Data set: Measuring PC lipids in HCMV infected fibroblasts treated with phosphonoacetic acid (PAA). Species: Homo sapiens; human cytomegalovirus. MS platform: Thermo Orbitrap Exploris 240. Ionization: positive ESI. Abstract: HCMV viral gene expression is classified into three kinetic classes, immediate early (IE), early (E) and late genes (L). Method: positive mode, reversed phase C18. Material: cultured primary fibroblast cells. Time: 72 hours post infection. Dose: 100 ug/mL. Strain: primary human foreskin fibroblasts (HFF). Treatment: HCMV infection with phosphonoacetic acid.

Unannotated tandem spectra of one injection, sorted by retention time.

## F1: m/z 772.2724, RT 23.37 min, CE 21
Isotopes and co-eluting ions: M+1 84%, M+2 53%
- vs, above 50% of base peak: 84.0166 / 89.9044 / 115.0359 / 167.0560 / 174.8735 / 176.8311 / 196.0849 / 286.0589 / 310.8084 / 563.6304 / 772.2805

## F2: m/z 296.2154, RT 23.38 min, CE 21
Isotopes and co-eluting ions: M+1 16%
- vs, above 50% of base peak: 296.2154
- s, 20-50%: 125.1074 / 207.1857
- m, 5-20%: 66.9257 / 90.9767 / 129.0607
- w, below 5%: 134.8206 / 237.1381 / 241.1407

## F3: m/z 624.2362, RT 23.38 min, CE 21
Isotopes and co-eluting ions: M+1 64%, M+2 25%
- vs, above 50% of base peak: 221.0844 / 225.0441 / 295.1029 / 565.8943 / 624.2334
- s, 20-50%: 87.1118 / 88.0213 / 99.0437 / 247.7759 / 277.1904

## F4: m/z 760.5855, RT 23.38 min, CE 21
- vs, above 50% of base peak: 184.0735 / 760.5840
- s, 20-50%: 149.0448 / 281.0520 / 299.0615 / 300.0627 / 417.0357
- m, 5-20%: 239.0941 / 301.0605 / 359.0289 / 361.0242 / 429.0866 / 431.0863 / 505.1057

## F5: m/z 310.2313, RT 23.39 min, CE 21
- vs, above 50% of base peak: 310.2310
- s, 20-50%: 207.1854
- m, 5-20%: 63.9709 / 65.8825 / 101.0002 / 125.1073 / 147.0679 / 159.1771 / 223.1700 / 288.0650

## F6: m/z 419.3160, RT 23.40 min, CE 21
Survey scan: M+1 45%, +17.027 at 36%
- vs, above 50% of base peak: 50.0581 / 80.1142 / 91.8832 / 145.1794 / 280.2356 / 334.4070 / 417.4084 / 417.5146

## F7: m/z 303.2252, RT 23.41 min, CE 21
- vs, above 50% of base peak: 102.1278
- s, 20-50%: 54.8916 / 132.1454 / 149.1225 / 248.9949

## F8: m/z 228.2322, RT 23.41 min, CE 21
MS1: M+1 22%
- vs, above 50% of base peak: 228.2321
- m, 5-20%: 87.9853 / 126.0118 / 145.0505 / 188.7999

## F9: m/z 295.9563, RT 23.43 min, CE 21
- vs, above 50% of base peak: 207.1856
- s, 20-50%: 90.9768 / 125.1074 / 295.9563
- m, 5-20%: 97.0461 / 226.7972 / 277.3338

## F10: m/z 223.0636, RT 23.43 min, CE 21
- vs, above 50% of base peak: 223.0633
- s, 20-50%: 149.0233
- m, 5-20%: 102.9528 / 129.8909

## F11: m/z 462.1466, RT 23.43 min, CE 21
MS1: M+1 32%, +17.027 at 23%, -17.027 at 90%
- vs, above 50% of base peak: 53.9245 / 58.0330 / 186.8223 / 187.0921 / 197.9545 / 285.2132

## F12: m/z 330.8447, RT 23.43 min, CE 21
- vs, above 50% of base peak: 57.0381 / 65.0700 / 75.9888 / 83.9423 / 157.1954 / 272.2639 / 276.1234

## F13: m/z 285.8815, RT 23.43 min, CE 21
- vs, above 50% of base peak: 53.9685 / 63.0769 / 74.0270 / 285.8808

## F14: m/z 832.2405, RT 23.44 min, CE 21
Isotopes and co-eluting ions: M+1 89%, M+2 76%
- vs, above 50% of base peak: 355.0701 / 832.2406
- m, 5-20%: 149.0451 / 221.0852 / 225.0432 / 239.0953 / 281.0509 / 285.0085 / 299.0623 / 356.0713 / 359.0290 / 415.0370 / 429.0894 / 587.3568

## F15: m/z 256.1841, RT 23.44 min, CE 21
- vs, above 50% of base peak: 256.1842
- m, 5-20%: 194.0091
- w, below 5%: 113.8385 / 139.0977 / 144.0425

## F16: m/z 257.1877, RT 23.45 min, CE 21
- vs, above 50% of base peak: 203.0852 / 257.1875
- m, 5-20%: 98.0368 / 101.0966 / 102.9992 / 118.8905

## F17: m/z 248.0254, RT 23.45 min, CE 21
- vs, above 50% of base peak: 203.0852 / 248.0251
- m, 5-20%: 86.0550 / 161.9198 / 174.9729

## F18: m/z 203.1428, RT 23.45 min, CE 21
- vs, above 50% of base peak: 203.1427
- m, 5-20%: 70.0576 / 90.8897 / 95.1232 / 100.8731 / 111.9187 / 161.0956

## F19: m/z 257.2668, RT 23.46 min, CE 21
- vs, above 50% of base peak: 257.2669
- s, 20-50%: 203.0853
- m, 5-20%: 70.9323
- w, below 5%: 58.0260 / 88.9469 / 95.1124 / 137.9097 / 145.9841 / 197.1703 / 241.8121

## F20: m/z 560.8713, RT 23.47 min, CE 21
- vs, above 50% of base peak: 202.0780
- s, 20-50%: 87.9838 / 88.9106 / 115.1209 / 158.9641 / 424.8993 / 467.2885
- m, 5-20%: 173.8866 / 391.2581

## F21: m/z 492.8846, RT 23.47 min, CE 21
- vs, above 50% of base peak: 102.1277 / 202.0777
- s, 20-50%: 158.9640
- m, 5-20%: 332.1971 / 336.3530

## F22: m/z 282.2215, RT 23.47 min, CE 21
- vs, above 50% of base peak: 202.0778 / 282.2213
- m, 5-20%: 71.9604 / 90.9766 / 111.8946 / 168.1306 / 169.2185 / 203.0823 / 220.8131 / 239.0755

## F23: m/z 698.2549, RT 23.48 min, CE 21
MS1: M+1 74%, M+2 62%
- vs, above 50% of base peak: 202.0777 / 221.0850 / 698.2546
- s, 20-50%: 200.8129 / 203.0809 / 225.0425 / 239.0951 / 295.1026 / 299.0623 / 369.1208 / 371.1993
- m, 5-20%: 352.7103

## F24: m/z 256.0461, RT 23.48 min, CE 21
- vs, above 50% of base peak: 194.0094 / 256.0461
- s, 20-50%: 202.0774
- m, 5-20%: 64.9705 / 188.8243 / 203.0861

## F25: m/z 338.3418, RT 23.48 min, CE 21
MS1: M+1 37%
- vs, above 50% of base peak: 338.3416
- s, 20-50%: 202.0777
- m, 5-20%: 50.9120 / 153.9108 / 173.8602 / 182.8318

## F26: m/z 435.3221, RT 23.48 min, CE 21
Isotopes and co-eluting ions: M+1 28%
- vs, above 50% of base peak: 202.0780
- s, 20-50%: 58.3015
- m, 5-20%: 68.6021 / 74.1215 / 80.6110 / 82.5966 / 83.1255 / 269.0164

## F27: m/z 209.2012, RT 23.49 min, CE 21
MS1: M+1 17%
- vs, above 50% of base peak: 209.2011
- m, 5-20%: 202.0777
- w, below 5%: 57.0802 / 128.0951 / 149.0232 / 203.0851

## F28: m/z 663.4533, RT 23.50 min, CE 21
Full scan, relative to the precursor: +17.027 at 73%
- vs, above 50% of base peak: 202.0778 / 663.4534
- s, 20-50%: 337.2180 / 495.2633 / 551.3278 / 607.3890
- m, 5-20%: 70.8783 / 83.9907 / 95.8964 / 120.0797 / 143.9422 / 358.9758 / 372.7846

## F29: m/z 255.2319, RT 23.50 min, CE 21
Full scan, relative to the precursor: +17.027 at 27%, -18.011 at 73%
- vs, above 50% of base peak: 194.0093 / 202.0775 / 255.2323

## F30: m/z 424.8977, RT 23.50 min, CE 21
- vs, above 50% of base peak: 202.0777
- s, 20-50%: 90.9767 / 158.9641
- m, 5-20%: 162.9428 / 330.0141 / 376.0817 / 424.8959

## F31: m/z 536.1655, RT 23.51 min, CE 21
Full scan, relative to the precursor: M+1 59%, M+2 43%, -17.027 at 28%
- vs, above 50% of base peak: 299.0617 / 536.1652
- s, 20-50%: 193.0698 / 196.9096 / 201.1725 / 281.0510 / 298.0223 / 363.3483 / 415.0399 / 489.4032

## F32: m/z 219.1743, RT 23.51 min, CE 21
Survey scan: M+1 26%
- vs, above 50% of base peak: 219.1745
- m, 5-20%: 71.9826 / 147.0325

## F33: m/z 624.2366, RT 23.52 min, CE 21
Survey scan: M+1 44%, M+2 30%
- vs, above 50% of base peak: 225.0426 / 239.0953 / 295.1028 / 624.2359
- s, 20-50%: 83.0676 / 369.1205 / 507.4301 / 552.3898

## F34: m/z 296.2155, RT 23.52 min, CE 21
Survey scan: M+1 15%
- vs, above 50% of base peak: 296.2155
- s, 20-50%: 90.9767 / 207.1856
- m, 5-20%: 57.9594 / 125.1076 / 140.0470 / 256.1322 / 271.2589 / 290.1039

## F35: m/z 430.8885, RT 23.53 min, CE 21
- vs, above 50% of base peak: 98.9842 / 158.9640
- s, 20-50%: 149.1312 / 208.9532 / 397.3943 / 430.8871
- m, 5-20%: 55.0678

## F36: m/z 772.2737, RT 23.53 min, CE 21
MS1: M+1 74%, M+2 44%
- vs, above 50% of base peak: 203.0855
- m, 5-20%: 103.9005 / 104.0604 / 118.1074 / 139.8898 / 151.9304 / 330.8048 / 392.3435 / 562.8734 / 571.2119 / 652.9357

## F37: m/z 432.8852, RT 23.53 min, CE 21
- vs, above 50% of base peak: 98.9843 / 208.9539 / 432.8854
- s, 20-50%: 64.0457 / 134.0459 / 141.9972

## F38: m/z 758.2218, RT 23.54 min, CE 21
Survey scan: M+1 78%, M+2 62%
- vs, above 50% of base peak: 758.2215
- s, 20-50%: 203.0851 / 299.0617
- m, 5-20%: 149.0450 / 225.0430 / 239.0946 / 281.0505 / 355.0699 / 359.0292 / 415.0359 / 429.0888 / 503.1073
- w, below 5%: 221.0846 / 341.0190

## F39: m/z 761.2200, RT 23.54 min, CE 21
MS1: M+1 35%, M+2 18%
- vs, above 50% of base peak: 184.0735 / 761.2195
- m, 5-20%: 92.9147 / 174.1620 / 176.0268 / 310.9071 / 314.0872 / 357.0672 / 435.8892 / 497.3775 / 712.5530

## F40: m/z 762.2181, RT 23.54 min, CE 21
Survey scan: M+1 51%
- vs, above 50% of base peak: 762.2209
- m, 5-20%: 123.1283 / 130.0592 / 184.0731 / 292.1129 / 301.0587 / 392.2619 / 539.8222

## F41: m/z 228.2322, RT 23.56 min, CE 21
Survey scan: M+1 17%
- vs, above 50% of base peak: 228.2321
- m, 5-20%: 76.9008 / 101.8757 / 120.9600 / 151.0512 / 156.9993 / 168.8986 / 190.9611

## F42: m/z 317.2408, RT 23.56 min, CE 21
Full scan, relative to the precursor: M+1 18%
- vs, above 50% of base peak: 102.1277
- s, 20-50%: 72.0149 / 125.1094 / 125.1559 / 165.8046 / 224.0156 / 240.1389

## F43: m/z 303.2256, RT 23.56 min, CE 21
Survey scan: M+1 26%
- vs, above 50% of base peak: 102.1278
- s, 20-50%: 52.9939 / 68.9599 / 203.0995 / 248.0970 / 274.2798

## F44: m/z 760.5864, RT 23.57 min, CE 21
- vs, above 50% of base peak: 299.0612 / 355.0688 / 431.0856
- s, 20-50%: 149.0447 / 184.0735 / 225.0428 / 239.0955 / 281.0511 / 283.0480 / 300.0620 / 301.0596 / 417.0352 / 505.1079 / 760.5815

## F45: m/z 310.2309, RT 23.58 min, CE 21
- vs, above 50% of base peak: 207.1856 / 310.2307
- s, 20-50%: 86.8747 / 202.0898
- m, 5-20%: 90.9768

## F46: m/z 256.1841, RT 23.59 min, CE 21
- vs, above 50% of base peak: 256.1840
- m, 5-20%: 194.0091
- w, below 5%: 54.0298 / 125.1073 / 127.9149 / 186.9677

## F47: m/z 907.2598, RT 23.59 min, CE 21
- vs, above 50% of base peak: 109.9825 / 133.1735 / 169.8016 / 176.8535 / 322.2327 / 356.0706 / 361.0316 / 596.7403 / 739.9913

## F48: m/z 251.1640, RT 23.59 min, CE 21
- vs, above 50% of base peak: 251.1636
- s, 20-50%: 98.9844
- m, 5-20%: 77.1054 / 101.0551 / 107.0467 / 223.0767

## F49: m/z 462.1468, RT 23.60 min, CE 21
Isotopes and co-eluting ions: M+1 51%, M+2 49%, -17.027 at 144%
- vs, above 50% of base peak: 95.0016 / 154.8718 / 344.3704 / 348.8893

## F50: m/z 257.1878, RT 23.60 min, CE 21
- vs, above 50% of base peak: 257.1876
- m, 5-20%: 97.1155 / 245.1397

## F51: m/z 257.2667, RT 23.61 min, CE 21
- vs, above 50% of base peak: 257.2669
- m, 5-20%: 72.0277 / 147.8942 / 195.0125 / 196.0049

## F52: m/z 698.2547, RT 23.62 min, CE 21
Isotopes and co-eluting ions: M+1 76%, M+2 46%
- vs, above 50% of base peak: 221.0843 / 698.2574
- s, 20-50%: 149.0452 / 155.0456 / 225.0429 / 232.9032 / 295.1028 / 369.1214 / 595.7411
- m, 5-20%: 181.1151 / 193.0876 / 239.0953 / 432.8879 / 569.2591

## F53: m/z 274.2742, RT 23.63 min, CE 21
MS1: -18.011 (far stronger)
- vs, above 50% of base peak: 203.0852 / 274.2739
- m, 5-20%: 233.8312

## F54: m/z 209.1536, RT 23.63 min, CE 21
- vs, above 50% of base peak: 209.1532
- s, 20-50%: 56.9664 / 124.0506 / 149.0232 / 162.0916

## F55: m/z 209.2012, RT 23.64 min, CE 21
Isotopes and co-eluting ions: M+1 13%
- vs, above 50% of base peak: 209.2011
- w, below 5%: 136.0663 / 149.0233

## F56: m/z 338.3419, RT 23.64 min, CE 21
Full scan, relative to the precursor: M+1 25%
- vs, above 50% of base peak: 203.0855 / 338.3423
- m, 5-20%: 64.0960 / 91.9402 / 129.9280 / 191.7749 / 197.7818 / 234.7761

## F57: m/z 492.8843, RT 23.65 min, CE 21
- vs, above 50% of base peak: 102.1276
- s, 20-50%: 158.9641
- m, 5-20%: 56.0360 / 65.0046 / 114.0799 / 140.9344 / 230.0242 / 270.1035 / 274.7276

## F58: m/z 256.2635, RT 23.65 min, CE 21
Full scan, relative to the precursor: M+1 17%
- vs, above 50% of base peak: 256.2633
- m, 5-20%: 194.0093
- w, below 5%: 93.0688 / 249.0482

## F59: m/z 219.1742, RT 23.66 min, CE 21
- vs, above 50% of base peak: 219.1741
- m, 5-20%: 62.0784

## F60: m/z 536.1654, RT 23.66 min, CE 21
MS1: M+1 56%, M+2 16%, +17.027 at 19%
- vs, above 50% of base peak: 299.0615 / 536.1633
- s, 20-50%: 96.9210 / 149.8457 / 223.7445 / 223.9920 / 266.8450 / 272.2168 / 422.1613 / 448.9672 / 488.3376

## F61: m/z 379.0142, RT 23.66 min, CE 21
- vs, above 50% of base peak: 52.7835 / 58.2092 / 94.4411 / 147.6535 / 151.7438 / 202.0897 / 276.9969

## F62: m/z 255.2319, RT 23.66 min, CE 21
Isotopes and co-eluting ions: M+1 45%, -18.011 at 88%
- vs, above 50% of base peak: 194.0092 / 203.0850
- s, 20-50%: 255.2316
- m, 5-20%: 81.8673 / 93.9046 / 189.0233

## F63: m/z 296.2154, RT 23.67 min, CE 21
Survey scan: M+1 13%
- vs, above 50% of base peak: 296.2154
- s, 20-50%: 125.1071 / 203.0853 / 207.1855
- m, 5-20%: 76.0614 / 90.9768
- w, below 5%: 52.9282 / 178.9285

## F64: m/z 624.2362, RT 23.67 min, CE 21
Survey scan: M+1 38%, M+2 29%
- vs, above 50% of base peak: 239.0952 / 295.1041 / 369.1216 / 624.2356
- s, 20-50%: 65.9350 / 109.1403 / 110.1115 / 143.1350 / 295.9425 / 537.7799

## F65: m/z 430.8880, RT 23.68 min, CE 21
- vs, above 50% of base peak: 158.9644 / 202.0775
- s, 20-50%: 73.0468 / 320.9221 / 327.1226 / 430.8848
- m, 5-20%: 50.9329 / 121.9959 / 194.2491 / 244.1720 / 275.0802 / 281.3005 / 398.3226

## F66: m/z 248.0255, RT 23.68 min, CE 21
- vs, above 50% of base peak: 202.0779 / 248.0253
- m, 5-20%: 93.9502 / 100.0874 / 174.9725 / 213.8177

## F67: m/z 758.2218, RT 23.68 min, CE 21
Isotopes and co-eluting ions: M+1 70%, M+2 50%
- vs, above 50% of base peak: 758.2212
- s, 20-50%: 299.0616
- m, 5-20%: 202.0774 / 221.0844 / 239.0944 / 281.0503 / 341.0175 / 355.0703 / 359.0288 / 415.0365 / 429.0885 / 503.1068
- w, below 5%: 225.0431 / 344.9752

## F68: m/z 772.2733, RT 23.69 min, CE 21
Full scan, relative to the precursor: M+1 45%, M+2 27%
- vs, above 50% of base peak: 202.0776
- s, 20-50%: 193.9935 / 203.0854 / 772.2728
- m, 5-20%: 130.0972 / 137.0790 / 184.0727 / 239.0940 / 312.6760 / 477.1528 / 597.2472 / 610.8268 / 629.1981 / 661.4056

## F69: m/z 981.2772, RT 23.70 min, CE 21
- vs, above 50% of base peak: 202.0777
- s, 20-50%: 109.9880 / 125.0440 / 144.9298 / 205.7902 / 371.1429 / 550.0127 / 583.3458 / 714.6618 / 715.2733
- m, 5-20%: 312.7317 / 505.6151

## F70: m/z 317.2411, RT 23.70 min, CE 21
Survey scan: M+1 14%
- vs, above 50% of base peak: 102.1277 / 202.0778
- s, 20-50%: 156.1484 / 299.1611
- m, 5-20%: 288.0322

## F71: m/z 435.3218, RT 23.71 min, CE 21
- vs, above 50% of base peak: 202.0777
- s, 20-50%: 90.0861 / 145.8096 / 203.0845 / 288.7645 / 363.9227

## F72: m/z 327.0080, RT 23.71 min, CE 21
- vs, above 50% of base peak: 202.0776
- m, 5-20%: 142.8759 / 153.1403 / 158.0010 / 167.0040 / 188.8327 / 203.0220 / 285.8552

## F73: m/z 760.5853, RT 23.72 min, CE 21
- vs, above 50% of base peak: 203.0855 / 299.0617 / 300.0620
- s, 20-50%: 167.0558 / 184.0734 / 281.0510 / 301.0595 / 357.0668 / 359.0285 / 360.0287 / 415.0386 / 417.0343 / 431.0879 / 503.1053

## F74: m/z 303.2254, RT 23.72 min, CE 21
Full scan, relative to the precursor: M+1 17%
- vs, above 50% of base peak: 102.1277
- s, 20-50%: 84.8752 / 187.8150 / 248.2708

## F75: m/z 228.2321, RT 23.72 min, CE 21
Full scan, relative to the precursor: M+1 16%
- vs, above 50% of base peak: 228.2322
- m, 5-20%: 98.0402 / 103.8739 / 172.9418 / 177.8959

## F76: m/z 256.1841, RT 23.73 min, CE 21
- vs, above 50% of base peak: 256.1841
- m, 5-20%: 194.0094
- w, below 5%: 68.9140 / 128.0497 / 165.0355 / 248.2161

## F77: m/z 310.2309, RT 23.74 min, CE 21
- vs, above 50% of base peak: 203.0850 / 310.2306
- s, 20-50%: 125.1075 / 207.1858
- m, 5-20%: 177.0521

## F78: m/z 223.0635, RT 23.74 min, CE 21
- vs, above 50% of base peak: 223.0633
- s, 20-50%: 149.0236
- m, 5-20%: 51.0501 / 52.9739 / 128.8736

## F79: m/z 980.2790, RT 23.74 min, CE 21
- vs, above 50% of base peak: 980.2793
- s, 20-50%: 133.1008 / 169.9902 / 179.1415 / 228.0316 / 268.2420 / 295.8694 / 348.4136 / 468.7486 / 955.5126

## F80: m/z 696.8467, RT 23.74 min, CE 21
- vs, above 50% of base peak: 94.7515 / 96.2168 / 123.7536 / 171.9064 / 339.1035 / 371.6494

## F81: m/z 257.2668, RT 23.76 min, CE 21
- vs, above 50% of base peak: 257.2670
- m, 5-20%: 54.9252 / 189.0028

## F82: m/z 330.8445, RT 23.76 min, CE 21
- vs, above 50% of base peak: 138.0614 / 177.0837 / 177.0967 / 220.9728

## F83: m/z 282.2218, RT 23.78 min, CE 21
- vs, above 50% of base peak: 203.0858 / 282.2221
- m, 5-20%: 55.0237 / 90.9767 / 113.9944 / 212.1194 / 232.7574 / 242.9923

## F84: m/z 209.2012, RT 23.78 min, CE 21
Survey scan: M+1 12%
- vs, above 50% of base peak: 209.2010
- w, below 5%: 149.0230

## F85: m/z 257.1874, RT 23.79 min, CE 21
- vs, above 50% of base peak: 257.1877
- m, 5-20%: 73.0937 / 121.0037 / 178.1784 / 193.1730

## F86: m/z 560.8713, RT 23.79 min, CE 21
- vs, above 50% of base peak: 69.9004 / 80.1042 / 84.0952 / 158.9640 / 186.9643 / 344.3813 / 347.0844 / 493.0184

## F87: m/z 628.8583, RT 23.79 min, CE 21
- vs, above 50% of base peak: 203.0851
- m, 5-20%: 189.0728 / 199.0635 / 370.0157 / 492.8856 / 504.6596 / 544.7898

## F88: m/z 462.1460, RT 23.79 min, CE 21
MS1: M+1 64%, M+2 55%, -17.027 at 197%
- vs, above 50% of base peak: 203.0854
- s, 20-50%: 61.0537 / 73.9125 / 195.1928 / 205.2179 / 385.8664
- m, 5-20%: 183.9834

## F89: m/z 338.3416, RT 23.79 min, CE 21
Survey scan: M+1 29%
- vs, above 50% of base peak: 338.3413
- m, 5-20%: 99.9873 / 179.4562 / 220.0918

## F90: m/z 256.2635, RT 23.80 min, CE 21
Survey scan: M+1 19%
- vs, above 50% of base peak: 256.2634
- m, 5-20%: 194.0095
- w, below 5%: 102.0914 / 150.1560 / 167.8560 / 174.9385 / 198.1763 / 215.8042

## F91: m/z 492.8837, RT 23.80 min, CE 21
- vs, above 50% of base peak: 102.1277
- s, 20-50%: 158.9641 / 492.8844
- m, 5-20%: 58.9559 / 276.0063 / 317.6882 / 354.1465 / 365.4141 / 373.1908 / 452.1826
